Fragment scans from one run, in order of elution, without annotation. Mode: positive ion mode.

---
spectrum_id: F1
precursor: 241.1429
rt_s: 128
data:
  99.0437: 24
  113.0635: 23
  123.0871: 22
  135.0799: 25
  137.0697: 24
  139.0763: 24
  151.0924: 27
  167.1111: 25
  179.1501: 22
  193.1216: 22
  195.1381: 22
  197.1288: 22
  214.1012: 22
  222.0816: 32
  223.0983: 22
  223.1288: 53
  224.0463: 23
  241.1395: 100

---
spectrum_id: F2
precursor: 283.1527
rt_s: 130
data:
  90.0656: 16
  93.0694: 24
  101.0491: 16
  108.0304: 15
  111.0788: 16
  121.0640: 22
  133.0833: 24
  143.0834: 17
  209.1183: 28
  227.1936: 16
  247.1263: 33
  260.1861: 17
  264.0937: 19
  264.1887: 15
  265.1402: 22
  265.2206: 18
  267.0614: 20
  283.1516: 100

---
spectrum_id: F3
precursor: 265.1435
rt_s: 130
data:
  84.9189: 39
  97.0662: 36
  113.0583: 44
  121.1050: 35
  159.0810: 59
  159.1220: 39
  163.0751: 42
  177.0038: 44
  189.0890: 66
  193.0938: 35
  196.0694: 52
  206.0820: 57
  209.1183: 53
  247.1294: 49
  249.1146: 77
  249.1456: 40
  256.0563: 35
  265.1411: 100

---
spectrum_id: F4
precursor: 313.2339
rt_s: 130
data:
  101.0611: 12
  109.0667: 13
  123.0475: 11
  123.0772: 10
  127.0401: 12
  161.0303: 11
  167.1008: 10
  169.0363: 12
  181.0817: 14
  197.0533: 12
  199.0509: 11
  209.0953: 11
  225.1754: 12
  249.0646: 12
  295.2335: 22
  297.1508: 17
  305.0873: 11
  313.2357: 100

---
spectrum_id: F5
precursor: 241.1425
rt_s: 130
data:
  102.0922: 27
  104.9714: 25
  123.0451: 30
  134.0582: 25
  145.1023: 28
  159.0008: 29
  172.1001: 27
  181.0477: 54
  181.1058: 32
  181.1566: 27
  183.0972: 35
  190.1108: 26
  207.1409: 39
  222.1024: 28
  223.0979: 30
  223.1368: 38
  225.1508: 36
  241.1402: 100

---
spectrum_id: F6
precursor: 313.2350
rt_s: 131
data:
  95.0515: 12
  97.0310: 12
  123.0429: 11
  123.1179: 13
  147.0751: 11
  174.1247: 13
  184.9411: 11
  194.9631: 11
  235.1027: 12
  258.0197: 11
  271.2657: 11
  272.0455: 11
  277.2188: 11
  295.1935: 17
  297.0776: 14
  297.1479: 12
  311.2260: 11
  313.2332: 100

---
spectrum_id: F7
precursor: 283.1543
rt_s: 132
data:
  89.0589: 26
  109.1065: 13
  111.0799: 11
  123.0387: 11
  133.0868: 29
  143.1240: 15
  149.0936: 11
  165.0923: 11
  183.0509: 12
  191.0965: 12
  195.1272: 11
  211.1070: 11
  221.1014: 15
  223.0946: 11
  247.0970: 12
  251.1202: 12
  274.1189: 11
  283.1501: 100

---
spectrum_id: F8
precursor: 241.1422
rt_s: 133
data:
  83.0497: 28
  99.0428: 29
  109.0683: 29
  126.0315: 30
  139.0741: 39
  141.0923: 38
  146.9644: 30
  152.0594: 34
  158.0799: 32
  163.1084: 35
  170.0643: 34
  172.1004: 52
  181.0485: 39
  196.0614: 39
  205.1116: 29
  207.1139: 30
  223.1306: 68
  241.1416: 100

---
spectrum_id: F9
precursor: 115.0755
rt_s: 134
data:
  97.0672: 75
  115.0770: 100

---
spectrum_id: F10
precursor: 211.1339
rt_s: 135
data:
  109.0641: 46
  130.0901: 45
  135.1198: 100
  139.0741: 43
  148.0582: 45
  150.0923: 51
  153.0956: 74
  155.0079: 43
  163.0753: 44
  164.1459: 43
  166.0823: 44
  167.0714: 70
  169.1245: 70
  175.0784: 47
  175.1521: 59
  177.0939: 45
  181.0900: 53
  211.1373: 73

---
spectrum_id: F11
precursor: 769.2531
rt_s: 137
data:
  107.9643: 14
  123.0413: 24
  127.0376: 17
  139.0387: 65
  165.0564: 23
  185.0821: 49
  207.0650: 25
  271.0823: 16
  272.0832: 13
  291.0872: 100
  292.0873: 20
  293.0913: 20
  333.0966: 12
  339.0773: 12
  347.1287: 28
  348.1408: 14
  350.0966: 12
  459.1859: 13

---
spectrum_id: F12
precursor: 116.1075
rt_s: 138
data:
  98.9517: 13
  116.1066: 100

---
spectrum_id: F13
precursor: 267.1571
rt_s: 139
data:
  95.0496: 10
  95.0903: 8
  99.0452: 10
  112.0510: 8
  125.0579: 13
  135.0799: 9
  143.0929: 9
  145.0999: 8
  171.0793: 9
  173.0978: 8
  183.0776: 8
  186.0594: 9
  192.1144: 8
  202.0889: 8
  249.1149: 24
  249.1510: 11
  251.1611: 9
  267.1566: 100

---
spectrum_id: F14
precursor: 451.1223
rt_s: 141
data:
  193.0801: 2
  195.0577: 2
  244.1073: 2
  251.1275: 3
  252.1317: 2
  265.1362: 3
  267.1217: 2
  267.1590: 2
  275.1365: 2
  281.0911: 3
  283.1143: 3
  287.1421: 3
  289.1507: 2
  331.1732: 11
  371.1696: 3
  371.2198: 2
  431.1859: 3
  451.1210: 100

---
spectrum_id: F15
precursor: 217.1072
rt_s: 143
data:
  95.0477: 26
  95.0884: 37
  111.0808: 51
  113.0805: 28
  124.0241: 27
  125.0969: 25
  134.1044: 26
  158.0814: 27
  159.0368: 29
  163.0742: 28
  168.0738: 36
  181.0980: 29
  183.1050: 31
  197.0731: 29
  198.1155: 26
  198.1505: 62
  199.1007: 51
  217.1099: 100

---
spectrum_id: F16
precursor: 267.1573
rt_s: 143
data:
  97.0981: 8
  109.1014: 8
  121.1013: 9
  146.1076: 8
  152.1083: 7
  162.1044: 9
  175.0731: 8
  189.0892: 7
  199.0736: 10
  217.0435: 9
  225.0224: 7
  225.1130: 7
  249.1138: 8
  249.1513: 10
  250.1013: 7
  250.1470: 7
  261.0882: 9
  267.1580: 100

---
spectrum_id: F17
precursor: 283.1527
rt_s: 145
data:
  114.9705: 17
  117.0919: 16
  119.0860: 17
  133.0859: 31
  141.0561: 20
  157.0291: 16
  163.0650: 18
  167.1086: 19
  177.0091: 23
  201.0982: 17
  201.1405: 16
  209.0839: 16
  223.0446: 16
  227.0751: 16
  264.1003: 18
  265.1403: 22
  266.1493: 34
  283.1503: 100

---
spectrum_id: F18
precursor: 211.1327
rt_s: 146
data:
  96.9644: 41
  99.0432: 38
  109.0648: 65
  111.0704: 34
  124.1125: 39
  125.9879: 39
  133.0652: 34
  135.1178: 59
  136.0806: 35
  153.0906: 78
  167.0708: 48
  170.1237: 55
  171.1043: 39
  192.1065: 41
  192.1530: 38
  193.1160: 38
  195.1002: 65
  211.1337: 100

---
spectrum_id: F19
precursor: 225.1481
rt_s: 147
data:
  91.0589: 48
  99.0442: 63
  109.1011: 63
  111.0830: 38
  121.0640: 62
  125.0912: 37
  127.1107: 51
  143.1080: 43
  147.0799: 43
  154.0612: 45
  158.0497: 42
  161.1363: 39
  165.0895: 74
  191.1405: 49
  206.1293: 40
  207.1395: 61
  208.1413: 63
  209.1537: 100

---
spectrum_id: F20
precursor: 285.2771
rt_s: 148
data:
  103.0736: 25
  109.0640: 37
  115.0423: 35
  115.0700: 28
  141.0905: 42
  163.0803: 35
  179.1049: 24
  181.0872: 26
  205.1528: 22
  222.0748: 24
  243.1454: 30
  244.0794: 23
  253.0895: 25
  265.0630: 29
  267.1380: 25
  269.1351: 25
  283.1507: 25
  285.2760: 100

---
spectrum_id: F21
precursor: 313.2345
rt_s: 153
data:
  85.0967: 8
  107.0491: 13
  109.0620: 9
  110.1046: 10
  127.0758: 11
  159.0461: 10
  190.0479: 9
  195.0298: 9
  218.0904: 9
  218.8897: 8
  221.0805: 9
  252.1080: 8
  269.0927: 10
  274.0792: 9
  277.1750: 12
  278.1888: 8
  293.2149: 9
  313.2364: 100

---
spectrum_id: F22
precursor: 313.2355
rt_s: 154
data:
  107.0861: 12
  112.0469: 13
  119.0838: 11
  131.0894: 11
  165.0896: 17
  167.0700: 12
  168.0453: 14
  176.0609: 14
  178.0926: 12
  181.1326: 11
  203.0538: 12
  222.0955: 14
  264.0809: 14
  267.1427: 13
  275.2025: 12
  282.0617: 13
  311.1405: 11
  313.2339: 100

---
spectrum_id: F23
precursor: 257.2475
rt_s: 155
data:
  93.0695: 29
  97.0991: 28
  99.0784: 24
  105.0672: 24
  165.0923: 25
  166.0950: 24
  170.0641: 35
  179.1235: 28
  181.1166: 28
  183.0292: 25
  191.0770: 27
  197.0785: 28
  199.0987: 26
  215.0914: 24
  227.1188: 24
  235.0638: 27
  241.1068: 24
  257.2499: 100

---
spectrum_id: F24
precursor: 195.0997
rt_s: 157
data:
  85.0289: 26
  107.0494: 28
  108.0408: 26
  115.0700: 27
  123.9577: 28
  133.0864: 30
  135.0430: 29
  137.0581: 31
  138.0561: 29
  149.0977: 29
  153.0526: 30
  154.9411: 30
  155.0574: 30
  159.1138: 30
  163.0779: 31
  165.0769: 26
  167.1087: 28
  195.1010: 100

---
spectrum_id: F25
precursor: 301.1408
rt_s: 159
data:
  97.0291: 42
  107.0883: 30
  109.0662: 24
  125.1002: 23
  137.1024: 24
  153.0890: 23
  163.0880: 24
  171.0795: 25
  177.0043: 24
  185.0305: 25
  185.0774: 29
  227.1160: 23
  232.0591: 23
  235.0548: 23
  239.2460: 25
  259.0654: 57
  268.0693: 64
  301.1400: 100

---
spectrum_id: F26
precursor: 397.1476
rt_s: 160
data:
  102.0629: 15
  127.0416: 14
  151.0558: 16
  156.1108: 15
  157.0442: 14
  163.0778: 14
  165.0360: 15
  167.0682: 28
  181.0498: 15
  209.0777: 40
  211.0916: 26
  212.0918: 15
  225.1100: 17
  235.0918: 16
  239.0909: 17
  266.1527: 19
  379.2207: 15
  397.1450: 100

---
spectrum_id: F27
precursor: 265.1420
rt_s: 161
data:
  85.0307: 20
  111.0432: 21
  139.0740: 18
  153.0906: 19
  155.1059: 29
  164.1101: 19
  167.0745: 21
  185.1169: 20
  187.1131: 20
  188.0852: 19
  205.0901: 22
  209.1172: 22
  213.0233: 25
  223.0387: 23
  234.0864: 25
  249.1131: 61
  261.0496: 20
  265.1414: 100

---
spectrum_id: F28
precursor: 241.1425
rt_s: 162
data:
  109.0628: 30
  132.0860: 28
  137.0720: 27
  153.0906: 27
  165.1202: 27
  181.0484: 40
  189.0707: 51
  197.1260: 28
  207.1003: 51
  207.1386: 37
  208.0701: 31
  209.0753: 34
  210.0826: 28
  222.1192: 27
  223.1319: 50
  223.1723: 26
  225.1110: 42
  241.1399: 100

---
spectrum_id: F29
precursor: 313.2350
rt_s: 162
data:
  143.0192: 10
  151.0411: 16
  151.0753: 11
  164.0694: 11
  180.9855: 9
  181.1273: 12
  194.0759: 11
  202.0551: 9
  211.1068: 9
  220.1326: 10
  226.1043: 13
  251.1146: 9
  284.1256: 9
  285.1184: 10
  293.2148: 9
  294.1449: 10
  295.1414: 9
  313.2358: 100

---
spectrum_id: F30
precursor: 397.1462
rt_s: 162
data:
  135.1238: 26
  167.0742: 34
  170.1263: 27
  172.0923: 33
  199.0931: 27
  199.1380: 28
  209.0829: 49
  211.0923: 30
  214.1157: 35
  214.9981: 33
  235.0947: 34
  239.0891: 45
  242.0214: 26
  249.0961: 49
  266.1538: 45
  395.1399: 41
  395.1710: 38
  397.1464: 100

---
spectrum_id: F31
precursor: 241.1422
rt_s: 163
data:
  83.0532: 22
  95.0491: 23
  99.0465: 41
  119.0888: 28
  123.0831: 48
  125.0934: 49
  143.1071: 27
  164.1177: 21
  165.0920: 31
  177.0964: 22
  207.0935: 21
  207.1374: 54
  223.0979: 24
  223.1383: 31
  224.1087: 22
  225.1474: 42
  239.0428: 24
  241.1414: 100

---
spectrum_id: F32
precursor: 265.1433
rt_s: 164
data:
  85.0325: 14
  105.0693: 15
  109.0661: 14
  125.0579: 15
  130.0694: 17
  149.1000: 14
  160.9950: 14
  183.0938: 17
  187.0768: 15
  189.1336: 14
  207.1343: 15
  208.0990: 15
  231.0546: 14
  247.1345: 14
  248.1463: 15
  249.1083: 36
  253.0684: 14
  265.1402: 100

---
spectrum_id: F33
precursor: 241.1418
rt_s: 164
data:
  96.0913: 24
  107.0841: 24
  109.0661: 24
  113.0583: 25
  123.0792: 38
  135.0822: 34
  137.0957: 23
  163.1169: 28
  165.1286: 28
  177.1229: 35
  181.0229: 23
  205.0872: 41
  205.1200: 26
  215.1409: 24
  222.1499: 24
  223.1326: 43
  225.1099: 31
  241.1401: 100

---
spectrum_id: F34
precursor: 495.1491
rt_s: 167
data:
  185.0794: 2
  238.0758: 2
  239.0831: 2
  243.1240: 2
  249.1104: 2
  251.1255: 10
  265.1045: 2
  267.1528: 3
  268.1578: 2
  279.1227: 2
  307.1117: 3
  317.1274: 2
  327.1374: 2
  375.1980: 9
  412.7572: 2
  415.1931: 2
  415.2495: 2
  495.1494: 100

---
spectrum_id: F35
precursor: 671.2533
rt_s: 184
data:
  181.0600: 1
  239.0903: 2
  249.1092: 2
  283.1078: 2
  309.1708: 2
  367.2033: 2
  369.2272: 2
  547.2751: 1
  549.1957: 2
  549.7001: 2
  551.3044: 11
  552.3063: 5
  569.3129: 2
  570.3153: 2
  571.3234: 2
  591.3575: 2
  669.3403: 1
  671.2543: 100

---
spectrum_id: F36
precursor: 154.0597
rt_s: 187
data:
  79.0603: 15
  93.0676: 13
  95.0496: 11
  95.0826: 20
  95.1136: 11
  96.0543: 10
  97.0663: 11
  113.0677: 11
  113.9652: 25
  119.0860: 11
  125.1029: 12
  127.0350: 25
  129.0895: 11
  132.0426: 12
  135.0638: 11
  141.0543: 12
  151.0396: 22
  154.0590: 100

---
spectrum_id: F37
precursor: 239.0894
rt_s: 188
data:
  105.0713: 7
  107.0839: 6
  109.0651: 6
  119.0860: 7
  143.1072: 8
  159.1198: 7
  161.0960: 7
  169.0649: 7
  176.1084: 7
  193.1022: 7
  213.1627: 7
  220.1047: 9
  221.1147: 8
  223.1011: 8
  223.1292: 8
  223.2139: 7
  237.1160: 7
  239.0893: 100

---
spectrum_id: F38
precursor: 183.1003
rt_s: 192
data:
  97.0663: 64
  120.0861: 37
  123.0782: 67
  123.1211: 42
  125.0577: 51
  126.0559: 38
  133.0612: 43
  147.0896: 37
  149.1025: 38
  151.0673: 69
  155.0673: 79
  157.1463: 42
  159.0686: 42
  165.0905: 83
  165.1290: 38
  166.1258: 41
  172.0686: 44
  183.1007: 100

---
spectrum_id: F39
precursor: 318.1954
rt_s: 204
data:
  89.0604: 100
  90.0619: 30
  107.0468: 62
  124.0838: 53
  133.0851: 80
  136.0776: 33
  143.1286: 34
  155.0991: 63
  156.1137: 31
  167.0348: 52
  177.1118: 58
  190.1383: 31
  192.0669: 36
  220.1050: 69
  263.1319: 32
  274.1613: 32
  283.1487: 77
  301.1664: 36

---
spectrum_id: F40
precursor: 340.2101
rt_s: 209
data:
  89.0606: 68
  111.0790: 52
  133.0963: 59
  147.0831: 37
  155.1045: 56
  177.1105: 100
  181.0887: 62
  183.1024: 80
  191.1432: 49
  249.1246: 40
  305.1729: 53
  305.2094: 42
  307.1542: 37
  322.1689: 37
  322.2010: 51
  323.1846: 79
  338.1645: 37
  338.2019: 43

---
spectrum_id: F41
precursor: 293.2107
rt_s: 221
data:
  89.0610: 48
  99.0443: 38
  111.0810: 44
  121.1013: 38
  123.0821: 53
  127.1124: 40
  135.1159: 38
  137.0941: 58
  141.0883: 43
  153.0898: 42
  203.1319: 36
  211.1311: 79
  219.1386: 40
  231.1717: 40
  257.1865: 39
  275.2002: 80
  277.1769: 42
  293.2076: 100

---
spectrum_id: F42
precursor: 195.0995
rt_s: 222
data:
  99.0448: 54
  123.0827: 27
  125.0980: 37
  133.1048: 37
  137.0961: 56
  139.0366: 33
  142.0675: 23
  147.0608: 28
  147.1114: 33
  148.1138: 26
  159.1199: 39
  169.0365: 34
  172.0560: 28
  175.0916: 26
  176.0874: 31
  177.0728: 38
  178.0927: 26
  195.1020: 100

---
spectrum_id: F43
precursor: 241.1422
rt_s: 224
data:
  85.0648: 21
  95.0496: 15
  95.0845: 18
  108.0470: 16
  123.0777: 21
  125.0948: 22
  127.0785: 14
  163.0727: 19
  165.1271: 19
  183.1498: 40
  189.0763: 16
  205.1582: 17
  207.1398: 29
  222.1539: 35
  223.1325: 24
  223.1710: 15
  225.1480: 16
  241.1400: 100

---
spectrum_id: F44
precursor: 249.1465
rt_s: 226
data:
  99.0487: 8
  99.0803: 7
  107.0869: 8
  135.1217: 7
  143.0501: 7
  151.0728: 7
  151.1107: 7
  172.0584: 7
  175.1151: 8
  177.1044: 7
  184.0770: 7
  189.1672: 7
  192.0951: 9
  198.0705: 7
  215.0694: 7
  217.0405: 7
  247.0701: 7
  249.1460: 100

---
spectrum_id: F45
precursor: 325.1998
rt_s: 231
data:
  95.0836: 40
  109.1025: 42
  119.0861: 30
  125.0600: 39
  149.0990: 77
  155.1069: 34
  157.0978: 31
  161.1314: 29
  181.0873: 35
  183.0990: 33
  209.1573: 30
  249.1501: 31
  251.1598: 64
  287.1574: 28
  307.1700: 44
  323.1501: 47
  323.1855: 61
  325.1984: 100

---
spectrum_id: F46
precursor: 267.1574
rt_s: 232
data:
  81.0758: 8
  93.0733: 11
  105.0733: 8
  109.0646: 16
  123.0873: 8
  151.1193: 9
  183.1061: 8
  185.1385: 9
  191.1402: 8
  205.0730: 7
  207.0993: 12
  219.1456: 8
  221.1130: 7
  231.1319: 9
  241.1469: 7
  249.1074: 14
  249.1502: 11
  267.1564: 100

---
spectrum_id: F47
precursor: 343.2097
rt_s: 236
data:
  95.0833: 53
  99.0436: 60
  107.0501: 61
  107.0878: 52
  113.0952: 83
  125.0975: 79
  131.0841: 52
  147.0809: 55
  149.0595: 52
  153.0921: 76
  171.0993: 62
  173.1202: 57
  283.1543: 90
  291.2037: 67
  309.2051: 54
  325.1428: 100
  325.2016: 65
  343.2072: 70

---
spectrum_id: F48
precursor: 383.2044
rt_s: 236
data:
  95.0826: 37
  97.0655: 27
  107.0861: 37
  123.0417: 43
  133.0841: 31
  153.0898: 33
  163.1092: 28
  167.0658: 32
  289.1407: 32
  304.1611: 29
  349.2428: 26
  365.1870: 28
  365.1999: 29
  367.2392: 27
  367.2685: 28
  381.1873: 65
  381.2212: 45
  383.2080: 100

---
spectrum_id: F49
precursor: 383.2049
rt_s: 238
data:
  123.0412: 87
  125.0944: 38
  131.0849: 42
  137.0977: 45
  169.0856: 44
  183.1208: 50
  213.1076: 43
  231.0819: 39
  249.1225: 39
  254.1324: 38
  347.2126: 53
  352.1383: 38
  363.2169: 70
  365.1934: 46
  367.2622: 49
  381.1840: 97
  381.2254: 96
  383.2068: 100

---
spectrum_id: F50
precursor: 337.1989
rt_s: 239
data:
  98.0402: 5
  107.0861: 5
  109.0661: 5
  111.0830: 6
  113.0233: 5
  123.0799: 5
  127.0758: 7
  145.0984: 9
  159.1207: 5
  167.0732: 5
  173.1293: 5
  301.1793: 6
  301.2245: 7
  321.2553: 6
  328.1804: 5
  335.1849: 14
  335.2831: 6
  337.1988: 100

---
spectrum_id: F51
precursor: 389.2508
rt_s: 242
data:
  111.0813: 9
  123.0429: 13
  125.0712: 10
  149.0225: 15
  191.0722: 11
  203.0954: 12
  227.1315: 20
  251.1247: 12
  261.0848: 11
  306.0848: 12
  319.0927: 9
  337.1107: 17
  351.1197: 20
  369.1338: 22
  371.1508: 10
  373.2093: 10
  387.2334: 26
  389.2524: 100

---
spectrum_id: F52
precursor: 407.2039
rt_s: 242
data:
  109.0651: 17
  113.0930: 23
  123.0435: 16
  195.1059: 19
  232.1286: 22
  235.0546: 18
  237.1514: 17
  249.1186: 18
  249.1494: 18
  251.1252: 39
  267.1482: 18
  369.1898: 16
  373.2409: 16
  389.2006: 14
  391.2111: 17
  405.1895: 24
  405.2179: 34
  407.2032: 100

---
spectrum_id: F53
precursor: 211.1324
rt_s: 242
data:
  81.0704: 29
  91.0532: 26
  93.0656: 24
  99.0443: 42
  105.0672: 25
  119.0859: 50
  133.0542: 26
  135.0811: 39
  152.0665: 26
  167.1099: 26
  174.1378: 26
  176.1162: 31
  193.0801: 43
  193.1210: 44
  193.1572: 72
  195.1300: 26
  201.0976: 27
  211.1300: 100

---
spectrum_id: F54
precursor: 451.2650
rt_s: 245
data:
  95.0864: 9
  107.0874: 7
  123.0789: 7
  245.1391: 9
  251.1254: 7
  277.1402: 10
  278.1367: 7
  289.1359: 8
  335.1818: 9
  351.2136: 7
  393.1847: 7
  417.2656: 11
  431.2256: 7
  432.2374: 8
  433.2589: 11
  435.2711: 9
  449.2502: 42
  451.2662: 100

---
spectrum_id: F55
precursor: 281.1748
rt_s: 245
data:
  107.0522: 36
  109.0640: 35
  111.0830: 39
  121.1028: 72
  125.0957: 68
  127.1112: 100
  147.0824: 41
  147.1209: 35
  149.1292: 54
  155.1068: 49
  177.0943: 52
  189.1292: 40
  234.1534: 38
  263.1592: 50
  263.2011: 47
  264.1608: 46
  265.1765: 40
  279.1604: 44

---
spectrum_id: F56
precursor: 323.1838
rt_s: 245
data:
  93.0733: 52
  99.0467: 41
  119.0907: 30
  127.1161: 29
  128.1167: 30
  136.0749: 29
  141.0928: 39
  143.0668: 34
  181.1179: 32
  209.1511: 28
  219.1435: 36
  287.2022: 32
  303.1933: 32
  304.1818: 28
  306.1649: 40
  307.1947: 54
  321.1690: 86
  323.1808: 100

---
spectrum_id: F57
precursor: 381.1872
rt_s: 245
data:
  107.0829: 20
  123.1201: 23
  125.0994: 19
  153.0913: 18
  183.0997: 18
  195.0983: 22
  195.1242: 30
  197.1163: 18
  233.1779: 17
  247.1327: 16
  291.1657: 17
  362.2367: 29
  362.7447: 17
  363.2499: 17
  379.1716: 18
  379.2057: 43
  379.2490: 26
  381.1866: 100

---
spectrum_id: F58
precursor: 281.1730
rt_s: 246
data:
  126.0983: 42
  127.1116: 52
  149.0215: 57
  150.0275: 83
  151.1095: 58
  155.1036: 45
  162.0790: 36
  177.0931: 64
  195.1075: 70
  203.1501: 42
  205.1214: 52
  209.1011: 46
  213.0987: 36
  231.0878: 37
  245.1526: 71
  253.1316: 39
  263.1620: 57
  281.1704: 100

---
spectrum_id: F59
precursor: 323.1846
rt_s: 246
data:
  83.0491: 29
  95.0504: 32
  105.0703: 28
  110.0691: 28
  115.0465: 31
  121.0640: 37
  121.1012: 33
  137.1022: 36
  147.1119: 35
  151.1137: 54
  165.0538: 31
  217.0844: 29
  304.1694: 32
  307.1864: 42
  313.1650: 31
  321.1662: 74
  321.2083: 33
  323.1880: 100

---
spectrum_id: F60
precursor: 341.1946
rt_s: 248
data:
  75.0441: 49
  125.0977: 50
  133.0244: 39
  143.0882: 39
  155.1062: 100
  167.1049: 42
  181.0873: 46
  183.1529: 40
  193.1035: 55
  207.1011: 42
  213.1359: 39
  243.0926: 37
  261.1812: 43
  262.1717: 37
  268.1183: 37
  289.1798: 64
  325.1683: 54
  339.1737: 65

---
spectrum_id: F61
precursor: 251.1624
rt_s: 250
data:
  107.0854: 7
  109.1028: 8
  125.0957: 4
  135.0822: 4
  145.0999: 4
  149.1413: 5
  154.1007: 4
  169.1229: 5
  175.1124: 5
  182.0891: 5
  191.1462: 5
  193.1260: 10
  198.0677: 4
  208.1277: 4
  233.0928: 5
  233.1507: 5
  235.1689: 7
  251.1620: 100

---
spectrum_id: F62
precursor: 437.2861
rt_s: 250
data:
  125.0934: 7
  134.1089: 6
  151.1158: 6
  168.1046: 6
  179.1045: 6
  181.1299: 6
  207.1165: 6
  227.1459: 6
  250.1577: 6
  279.1542: 9
  291.1588: 7
  300.1695: 6
  353.2058: 6
  378.2416: 6
  419.2753: 15
  435.2325: 26
  435.2721: 23
  437.2863: 100

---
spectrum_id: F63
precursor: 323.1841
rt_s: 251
data:
  123.0798: 36
  135.0799: 50
  163.1133: 31
  187.1484: 40
  194.0897: 31
  195.1228: 44
  203.0000: 32
  269.1513: 64
  289.1828: 34
  304.2072: 31
  305.1686: 35
  306.1979: 44
  307.0943: 36
  307.1889: 34
  321.1298: 36
  321.1662: 84
  321.2401: 36
  323.1824: 100

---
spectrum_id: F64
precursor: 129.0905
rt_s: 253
data:
  87.0442: 22
  129.0915: 100

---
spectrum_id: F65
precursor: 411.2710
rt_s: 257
data:
  109.0660: 29
  125.0993: 60
  129.0871: 28
  153.0887: 32
  159.1188: 26
  163.1108: 68
  165.0895: 34
  175.1117: 33
  209.1187: 28
  211.1297: 32
  225.1376: 28
  227.1597: 28
  239.1274: 31
  293.2215: 26
  377.2381: 34
  393.2202: 43
  409.2205: 56
  409.2556: 100

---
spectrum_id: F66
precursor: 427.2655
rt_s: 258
data:
  109.0631: 40
  121.1020: 35
  125.0973: 39
  130.0783: 56
  131.0858: 39
  143.1086: 38
  149.0975: 41
  153.0914: 46
  154.0982: 57
  167.1052: 62
  182.1265: 40
  219.1361: 52
  225.1071: 43
  265.1426: 47
  321.1628: 35
  407.2713: 36
  425.2276: 44
  427.2708: 100

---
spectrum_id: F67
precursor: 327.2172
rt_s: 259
data:
  93.0690: 72
  105.0695: 58
  107.0849: 57
  109.1014: 67
  121.1002: 63
  123.0786: 67
  125.0988: 68
  141.0929: 59
  163.1138: 60
  167.1080: 72
  223.1345: 100
  227.1804: 66
  261.1820: 55
  291.1975: 55
  307.1899: 73
  309.2025: 86
  311.1892: 59
  325.1471: 89

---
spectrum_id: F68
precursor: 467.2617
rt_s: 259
data:
  109.0640: 14
  165.0871: 13
  166.0950: 17
  207.1367: 15
  251.1250: 45
  252.1235: 19
  267.1589: 14
  293.1339: 16
  309.1582: 12
  313.1806: 12
  419.2406: 12
  430.2578: 14
  431.2432: 12
  449.2547: 14
  464.2784: 17
  465.2472: 45
  465.2830: 30
  467.2588: 100

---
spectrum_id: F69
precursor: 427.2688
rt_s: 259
data:
  107.0870: 25
  123.0452: 30
  125.0985: 26
  127.1107: 37
  133.0985: 24
  143.1044: 44
  165.0912: 35
  213.1321: 24
  275.1310: 33
  324.1337: 38
  337.1930: 28
  352.2191: 37
  391.2381: 32
  393.2608: 33
  395.2552: 26
  410.2606: 25
  425.2111: 49
  427.2687: 100

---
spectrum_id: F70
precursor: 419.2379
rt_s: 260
data:
  85.0637: 19
  99.0414: 20
  139.1116: 19
  165.0928: 21
  205.0931: 19
  213.1141: 36
  217.0801: 18
  227.1299: 17
  231.1218: 43
  245.1378: 47
  306.1928: 17
  312.1935: 19
  383.2064: 37
  401.2192: 43
  402.2144: 32
  417.1843: 32
  417.2198: 34
  419.2383: 100

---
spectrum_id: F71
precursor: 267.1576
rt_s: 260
data:
  91.0552: 9
  109.1008: 12
  127.0817: 9
  132.0815: 8
  141.1000: 9
  156.1072: 8
  162.1423: 8
  169.9916: 9
  172.0961: 15
  206.1193: 9
  207.1109: 9
  209.1224: 10
  227.0500: 9
  231.1514: 11
  249.1430: 24
  249.1799: 8
  251.2029: 10
  267.1561: 100

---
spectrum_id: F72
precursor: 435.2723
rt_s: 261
data:
  127.0758: 4
  143.1110: 5
  199.0651: 4
  225.1100: 7
  231.1238: 6
  233.0811: 4
  251.1230: 6
  275.1565: 6
  317.1816: 4
  377.2321: 4
  415.2414: 5
  416.2501: 5
  417.2682: 5
  419.2793: 6
  420.2832: 4
  433.1685: 5
  433.2533: 10
  435.2720: 100

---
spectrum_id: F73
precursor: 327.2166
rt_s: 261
data:
  111.0799: 40
  125.0962: 51
  137.0645: 58
  141.0900: 39
  147.0789: 41
  153.0923: 59
  161.1031: 48
  163.1124: 63
  167.1088: 43
  177.0554: 49
  193.1198: 40
  205.1208: 74
  249.1842: 56
  285.2817: 40
  291.1927: 100
  309.1663: 44
  309.2072: 85
  325.1417: 63

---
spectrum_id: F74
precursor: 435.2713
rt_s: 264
data:
  126.1049: 3
  133.1001: 2
  157.0880: 3
  213.1115: 3
  227.1299: 7
  233.1193: 3
  245.1339: 5
  293.1364: 2
  307.1535: 3
  335.1783: 4
  383.2081: 3
  401.2179: 8
  401.2727: 3
  402.2265: 3
  417.2582: 6
  433.2236: 8
  433.2528: 9
  435.2723: 100

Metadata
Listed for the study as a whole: Homo sapiens, environmental samples
Mass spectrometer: maXis
Study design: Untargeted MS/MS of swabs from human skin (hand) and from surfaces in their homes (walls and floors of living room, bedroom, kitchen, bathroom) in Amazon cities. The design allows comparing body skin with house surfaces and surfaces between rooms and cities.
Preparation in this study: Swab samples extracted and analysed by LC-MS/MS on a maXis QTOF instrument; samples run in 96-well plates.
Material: house wall surface
Project: Amazon skin and environmental samples
